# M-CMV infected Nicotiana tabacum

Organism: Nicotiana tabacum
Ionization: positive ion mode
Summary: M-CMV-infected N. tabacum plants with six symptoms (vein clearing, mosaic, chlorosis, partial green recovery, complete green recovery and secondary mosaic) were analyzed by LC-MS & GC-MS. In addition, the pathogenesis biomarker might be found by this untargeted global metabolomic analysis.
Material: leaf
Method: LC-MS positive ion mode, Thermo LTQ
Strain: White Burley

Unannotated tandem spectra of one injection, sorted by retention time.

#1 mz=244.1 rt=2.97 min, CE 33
mz = np.array([226.9, 199.0, 197.9])
intensity = np.array([11, 5, 100])

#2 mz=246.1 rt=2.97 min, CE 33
mz = np.array([228.9, 228.1, 201.0, 199.9, 198.9])
intensity = np.array([10, 2, 7, 100, 9])

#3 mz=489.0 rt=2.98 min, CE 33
mz = np.array([246.0, 245.2, 244.0, 200.0, 199.1, 197.9])
intensity = np.array([85, 13, 100, 17, 2, 19])

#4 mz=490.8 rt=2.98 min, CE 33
mz = np.array([247.0, 246.1, 245.1, 244.0, 229.1, 201.1, 200.1, 199.1, 198.0])
intensity = np.array([42, 100, 41, 45, 2, 5, 17, 9, 9])

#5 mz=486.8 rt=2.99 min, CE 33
mz = np.array([469.5, 311.3, 246.1, 244.0, 198.0])
intensity = np.array([3, 5, 2, 100, 18])

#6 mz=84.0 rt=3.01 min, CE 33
mz = np.array([83.9])
intensity = np.array([100])

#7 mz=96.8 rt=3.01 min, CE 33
mz = np.array([96.8, 69.0, 67.9, 55.0])
intensity = np.array([100, 1, 1, 1])

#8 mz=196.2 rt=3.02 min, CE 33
mz = np.array([179.0, 178.0, 163.8, 163.1, 151.1, 150.1])
intensity = np.array([42, 100, 34, 4, 4, 6])

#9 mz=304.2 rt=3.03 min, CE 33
mz = np.array([286.9, 286.3, 285.2, 272.1, 219.1, 199.0, 111.0])
intensity = np.array([100, 16, 5, 2, 6, 19, 3])

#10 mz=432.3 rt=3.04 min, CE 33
mz = np.array([415.3, 270.1, 252.1, 234.2])
intensity = np.array([100, 4, 5, 6])

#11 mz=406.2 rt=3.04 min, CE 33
mz = np.array([389.1, 388.3, 375.2, 374.1, 259.1, 245.1, 244.2, 227.3, 226.6, 209.1, 191.1, 173.2, 167.1, 151.1])
intensity = np.array([6, 2, 4, 25, 4, 4, 6, 30, 5, 100, 2, 2, 5, 4])

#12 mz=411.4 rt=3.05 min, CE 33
mz = np.array([400.9, 396.8, 395.7, 394.4, 393.3, 379.0, 365.2, 356.2, 355.3, 354.2, 352.8, 351.3, 328.3, 327.3, 323.1, 322.1, 321.2, 291.3, 288.4, 250.3, 249.2, 233.2, 231.1, 204.1, 203.0, 201.2, 184.8, 175.0])
intensity = np.array([4, 3, 3, 18, 71, 3, 4, 16, 100, 4, 5, 14, 8, 49, 3, 3, 4, 9, 13, 7, 55, 4, 12, 3, 82, 29, 10, 5])

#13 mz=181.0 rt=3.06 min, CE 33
mz = np.array([164.1, 163.0, 161.9, 161.0, 148.9, 148.2, 136.1, 135.1, 134.1, 133.1, 132.2])
intensity = np.array([7, 68, 9, 2, 13, 3, 4, 22, 100, 71, 8])

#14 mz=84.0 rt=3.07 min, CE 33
mz = np.array([83.9, 82.9])
intensity = np.array([100, 2])

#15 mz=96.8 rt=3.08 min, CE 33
mz = np.array([96.8, 69.0])
intensity = np.array([100, 1])

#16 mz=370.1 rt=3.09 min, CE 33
mz = np.array([353.0, 352.4, 351.6, 335.1, 327.5, 177.0, 159.1])
intensity = np.array([46, 9, 3, 100, 7, 18, 3])

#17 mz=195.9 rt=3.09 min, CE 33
mz = np.array([181.6, 179.0, 178.0, 177.0, 164.0, 163.3])
intensity = np.array([5, 2, 5, 4, 100, 15])

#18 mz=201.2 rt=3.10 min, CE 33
mz = np.array([185.2, 184.2, 183.2, 169.0, 154.0, 71.9])
intensity = np.array([4, 100, 9, 2, 4, 3])

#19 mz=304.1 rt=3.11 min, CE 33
mz = np.array([286.8, 285.2, 199.2])
intensity = np.array([100, 5, 15])

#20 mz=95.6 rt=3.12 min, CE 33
mz = np.array([95.8, 78.0])
intensity = np.array([100, 1])

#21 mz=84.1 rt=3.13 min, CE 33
mz = np.array([83.8])
intensity = np.array([100])

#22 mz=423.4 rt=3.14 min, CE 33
mz = np.array([262.2, 261.0])
intensity = np.array([12, 100])

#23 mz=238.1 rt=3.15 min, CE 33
mz = np.array([221.2, 220.3, 219.3, 203.2, 202.1, 192.1, 163.1, 110.9, 109.9, 107.9, 95.9, 95.2])
intensity = np.array([18, 100, 7, 4, 5, 8, 2, 2, 37, 4, 34, 2])

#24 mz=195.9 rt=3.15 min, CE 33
mz = np.array([181.6, 179.1, 178.0, 177.0, 163.9, 163.2, 149.1])
intensity = np.array([6, 3, 4, 4, 100, 15, 2])

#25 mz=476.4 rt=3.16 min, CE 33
mz = np.array([459.4])
intensity = np.array([100])

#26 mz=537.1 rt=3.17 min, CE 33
mz = np.array([520.1, 519.2, 505.2, 504.2, 503.1, 375.2, 357.2, 343.3, 301.2, 298.9, 281.1])
intensity = np.array([3, 100, 3, 4, 7, 51, 22, 31, 3, 3, 8])

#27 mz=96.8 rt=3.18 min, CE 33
mz = np.array([97.0, 68.9])
intensity = np.array([100, 1])

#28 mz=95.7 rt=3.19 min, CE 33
mz = np.array([95.8, 94.9])
intensity = np.array([100, 68])

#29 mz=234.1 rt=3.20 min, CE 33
mz = np.array([217.1])
intensity = np.array([100])

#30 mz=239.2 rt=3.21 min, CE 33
mz = np.array([225.8, 224.5, 222.2, 221.1, 220.2, 212.2, 211.1, 210.3, 209.1, 208.1, 207.0, 206.0, 205.3, 203.1, 197.1, 196.1, 195.0, 194.0, 193.2, 192.2, 179.1, 168.7, 165.0, 164.0, 162.8, 133.2, 119.0, 105.0])
intensity = np.array([19, 11, 52, 100, 66, 8, 7, 7, 9, 12, 23, 4, 7, 7, 43, 4, 6, 10, 19, 25, 11, 5, 6, 6, 12, 7, 9, 45])

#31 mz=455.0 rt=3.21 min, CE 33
mz = np.array([239.1])
intensity = np.array([100])

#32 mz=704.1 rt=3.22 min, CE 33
mz = np.array([686.2, 654.4, 542.2, 524.4, 492.4])
intensity = np.array([100, 5, 19, 44, 3])

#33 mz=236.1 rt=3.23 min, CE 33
mz = np.array([219.0, 218.1, 217.1])
intensity = np.array([17, 100, 4])

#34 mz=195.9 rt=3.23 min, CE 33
mz = np.array([182.0, 179.1, 178.2, 177.1, 167.0, 163.9, 162.9, 149.1, 134.2])
intensity = np.array([5, 5, 15, 16, 4, 100, 24, 3, 2])

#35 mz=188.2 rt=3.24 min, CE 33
mz = np.array([170.1])
intensity = np.array([100])

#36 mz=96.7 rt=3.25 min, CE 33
mz = np.array([97.0, 68.9])
intensity = np.array([100, 1])

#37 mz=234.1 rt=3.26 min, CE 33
mz = np.array([217.1])
intensity = np.array([100])

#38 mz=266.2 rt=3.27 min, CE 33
mz = np.array([231.1])
intensity = np.array([100])

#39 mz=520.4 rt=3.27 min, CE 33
mz = np.array([504.3, 503.3])
intensity = np.array([3, 100])

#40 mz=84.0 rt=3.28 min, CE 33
mz = np.array([83.9, 74.1])
intensity = np.array([100, 1])

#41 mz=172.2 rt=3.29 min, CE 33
mz = np.array([155.1, 154.2, 153.0, 137.0, 88.9])
intensity = np.array([100, 10, 6, 2, 4])

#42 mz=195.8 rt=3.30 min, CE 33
mz = np.array([181.8, 178.9, 178.0, 177.1, 163.9, 163.1])
intensity = np.array([5, 2, 5, 5, 100, 17])

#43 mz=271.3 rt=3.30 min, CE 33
mz = np.array([271.2, 254.2, 253.1, 252.3, 251.6, 243.3, 242.4, 239.2, 238.3, 235.0, 228.0, 227.1, 226.1, 225.1, 215.1, 213.1, 209.1, 207.4, 200.1, 198.0, 197.1, 181.0, 179.1, 167.0, 133.9, 126.9, 114.9, 83.9])
intensity = np.array([11, 23, 100, 80, 15, 6, 6, 11, 24, 5, 9, 11, 5, 7, 9, 10, 9, 5, 4, 7, 28, 7, 5, 5, 6, 9, 5, 61])

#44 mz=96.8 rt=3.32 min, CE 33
mz = np.array([96.9, 95.8])
intensity = np.array([100, 84])

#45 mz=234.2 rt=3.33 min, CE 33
mz = np.array([217.1])
intensity = np.array([100])

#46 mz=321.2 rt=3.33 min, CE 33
mz = np.array([302.8, 301.8, 182.0])
intensity = np.array([26, 3, 100])

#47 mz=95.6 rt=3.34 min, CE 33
mz = np.array([96.0, 94.9])
intensity = np.array([100, 60])

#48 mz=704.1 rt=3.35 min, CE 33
mz = np.array([686.4, 654.4, 542.2, 524.3, 523.7, 492.3])
intensity = np.array([100, 6, 6, 38, 2, 2])

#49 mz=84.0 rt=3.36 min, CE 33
mz = np.array([83.9])
intensity = np.array([100])

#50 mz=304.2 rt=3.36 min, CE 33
mz = np.array([286.8, 285.4, 199.0])
intensity = np.array([100, 5, 16])

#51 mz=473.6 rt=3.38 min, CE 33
mz = np.array([375.4, 275.3, 164.2, 163.1])
intensity = np.array([6, 2, 10, 100])
